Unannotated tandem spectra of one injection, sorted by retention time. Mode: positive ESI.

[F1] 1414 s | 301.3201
(301.317, 999),
(283.355, 534),
(284.314, 186),
(285.238, 108),
(245.250, 107),
(260.165, 103),
(226.925, 96),
(179.165, 92),
(231.144, 87),
(271.329, 69),
(240.271, 65),
(217.236, 56),
(213.134, 54),
(292.294, 49)

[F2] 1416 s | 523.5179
(184.073, 999),
(104.107, 327),
(506.360, 111)

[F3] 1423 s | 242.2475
(224.263, 999),
(225.168, 881),
(207.258, 345),
(154.993, 277),
(182.156, 266),
(196.252, 249),
(212.230, 234),
(201.194, 225),
(183.048, 208),
(99.113, 202),
(200.037, 197),
(104.057, 181),
(116.137, 174),
(159.136, 152)

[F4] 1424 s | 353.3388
(151.063, 999),
(193.118, 839),
(317.341, 818),
(123.024, 676),
(109.000, 599),
(335.301, 523),
(137.018, 461),
(191.114, 423),
(165.056, 423),
(95.034, 308),
(179.077, 281),
(111.034, 217),
(309.335, 208),
(97.055, 192)

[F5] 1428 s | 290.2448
(272.163, 999),
(273.164, 444),
(192.122, 171),
(206.213, 115),
(190.179, 98),
(216.207, 82),
(161.066, 76),
(189.135, 71),
(149.174, 71),
(227.181, 66),
(163.118, 66),
(244.093, 64),
(151.132, 64),
(233.170, 64)

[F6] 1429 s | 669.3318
(613.269, 999),
(669.331, 858),
(369.182, 562),
(557.207, 326),
(313.120, 100)

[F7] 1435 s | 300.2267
(282.283, 999),
(300.229, 934),
(283.262, 619),
(270.280, 78),
(265.271, 71)

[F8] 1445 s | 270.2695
(253.192, 999),
(270.268, 941),
(235.280, 228),
(252.238, 224),
(217.274, 54),
(254.190, 42)

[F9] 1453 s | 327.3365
(98.984, 999),
(268.272, 390),
(164.920, 209),
(174.993, 203),
(299.315, 88),
(95.085, 79),
(133.085, 71),
(185.238, 62),
(123.049, 59),
(248.269, 58)

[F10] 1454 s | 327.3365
(251.018, 999),
(309.315, 807),
(310.328, 217),
(282.272, 161),
(209.171, 159),
(253.235, 156),
(174.986, 143),
(268.305, 126),
(252.024, 121),
(245.139, 99),
(269.964, 99),
(281.281, 95),
(133.048, 92),
(291.273, 92)

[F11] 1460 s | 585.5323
(585.527, 999),
(568.449, 713),
(567.506, 624),
(526.504, 513),
(527.415, 504),
(525.350, 296),
(304.266, 213),
(303.167, 180),
(569.568, 146),
(487.187, 133),
(528.356, 125),
(475.698, 112),
(302.217, 112),
(284.289, 109)

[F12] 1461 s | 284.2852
(267.305, 999),
(249.265, 490),
(266.304, 307),
(248.290, 176),
(247.261, 61)

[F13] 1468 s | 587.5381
(306.277, 999),
(282.303, 840),
(570.536, 715),
(569.469, 690),
(446.329, 559),
(489.385, 302),
(370.230, 274),
(551.398, 233),
(473.426, 212),
(305.296, 207),
(526.312, 197),
(469.459, 195),
(289.270, 191),
(578.820, 184)

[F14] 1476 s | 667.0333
(386.280, 999),
(526.268, 856),
(385.371, 552),
(649.646, 368),
(384.262, 300),
(579.487, 255),
(607.407, 175),
(631.524, 139),
(543.511, 120),
(648.604, 111),
(327.176, 110),
(593.720, 108),
(569.644, 107),
(610.708, 105)

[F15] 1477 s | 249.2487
(136.035, 999),
(165.069, 964),
(150.064, 937),
(151.129, 755),
(164.111, 742),
(137.065, 650),
(179.178, 616),
(193.139, 468),
(135.099, 411),
(178.143, 403),
(192.127, 368),
(152.100, 357),
(122.023, 326),
(110.137, 255)

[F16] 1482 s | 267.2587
(249.256, 999),
(248.221, 573),
(247.238, 111),
(97.054, 97),
(150.052, 86),
(152.087, 79),
(81.105, 76),
(151.098, 71),
(137.147, 71),
(164.088, 70),
(98.101, 69),
(95.065, 67),
(83.070, 65),
(112.054, 64)

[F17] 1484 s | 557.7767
(539.405, 999),
(540.439, 919),
(411.354, 313),
(515.599, 304),
(483.269, 288),
(541.522, 264),
(439.333, 228),
(311.260, 203),
(498.247, 202),
(523.601, 200),
(522.483, 194),
(427.345, 166),
(413.284, 164),
(513.557, 162)

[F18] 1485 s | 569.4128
(288.273, 999),
(551.444, 257),
(509.513, 165),
(552.387, 119),
(215.131, 89),
(429.239, 88),
(285.346, 88),
(284.281, 86),
(495.477, 83),
(466.445, 63),
(560.755, 62),
(525.525, 61),
(325.207, 50),
(407.371, 48)

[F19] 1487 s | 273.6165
(255.244, 999),
(257.240, 823),
(231.260, 572),
(256.313, 563),
(196.187, 536),
(232.190, 528),
(217.188, 460),
(189.175, 457),
(170.958, 422),
(230.148, 401),
(187.097, 384),
(239.167, 378),
(175.092, 296),
(135.157, 254)

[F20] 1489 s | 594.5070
(313.236, 999),
(346.208, 921),
(344.193, 431),
(282.279, 305),
(263.237, 197),
(280.263, 182),
(245.226, 106),
(362.204, 97),
(248.099, 77),
(264.181, 75),
(265.253, 61),
(257.173, 57),
(234.083, 50),
(247.243, 44)

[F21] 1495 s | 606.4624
(466.259, 999),
(588.409, 387),
(265.192, 349),
(589.460, 202),
(266.251, 132),
(546.414, 120),
(547.411, 115),
(268.231, 112),
(532.610, 107),
(267.328, 106),
(325.020, 96),
(321.256, 88),
(350.229, 83),
(349.140, 74)

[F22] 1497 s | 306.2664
(289.302, 999),
(271.245, 433),
(288.243, 162),
(247.214, 54),
(163.134, 53),
(205.237, 50),
(215.192, 47),
(210.179, 45),
(177.223, 43),
(208.199, 41),
(179.137, 41)

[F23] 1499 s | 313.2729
(257.238, 999),
(239.193, 743),
(95.026, 306),
(109.046, 248),
(81.089, 222),
(123.022, 216),
(137.039, 140),
(97.042, 140),
(221.201, 109),
(295.220, 90),
(125.036, 88),
(165.101, 82),
(85.109, 77),
(111.039, 76)

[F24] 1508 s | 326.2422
(308.258, 999),
(284.254, 931),
(251.067, 433),
(309.348, 369),
(298.298, 249),
(267.245, 204),
(266.230, 125),
(290.320, 114),
(239.111, 103),
(175.009, 71),
(249.164, 61),
(116.082, 58),
(109.126, 53),
(111.140, 46)

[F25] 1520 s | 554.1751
(537.539, 999),
(283.306, 230),
(536.437, 188),
(284.314, 185),
(271.266, 118),
(282.352, 116),
(272.264, 110)

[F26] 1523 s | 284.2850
(267.245, 999),
(249.271, 508),
(266.272, 151),
(248.262, 83),
(247.257, 59)

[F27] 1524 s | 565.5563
(283.292, 999),
(284.290, 559),
(282.317, 558)

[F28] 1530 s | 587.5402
(531.413, 999),
(569.608, 838),
(570.594, 516),
(530.525, 390),
(578.609, 284),
(532.511, 247),
(579.680, 233),
(581.625, 227),
(527.575, 224),
(306.255, 204),
(474.394, 200),
(529.531, 198),
(502.481, 191),
(455.410, 172)

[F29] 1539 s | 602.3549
(602.349, 999),
(384.168, 474),
(165.893, 154),
(320.186, 44),
(385.189, 41),
(392.387, 32),
(584.385, 28),
(321.231, 25),
(241.138, 21),
(219.155, 19)

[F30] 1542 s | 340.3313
(128.954, 999),
(322.312, 383),
(281.283, 326),
(309.278, 301),
(234.919, 292),
(266.258, 151),
(312.324, 146),
(95.085, 136),
(99.926, 122),
(102.091, 118),
(140.888, 116),
(118.992, 115),
(210.847, 113),
(259.807, 110)

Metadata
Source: Homo sapiens
Mass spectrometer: LTQ Orbitrap Velos
Study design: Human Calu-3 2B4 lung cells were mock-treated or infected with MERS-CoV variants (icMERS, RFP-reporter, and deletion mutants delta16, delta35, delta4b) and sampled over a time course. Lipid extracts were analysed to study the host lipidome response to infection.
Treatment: MERS-CoV expressing RFP infection
Time: 7 hours
Method: lipidomics, positive mode
Material: Calu-3 2B4 cells
Dataset: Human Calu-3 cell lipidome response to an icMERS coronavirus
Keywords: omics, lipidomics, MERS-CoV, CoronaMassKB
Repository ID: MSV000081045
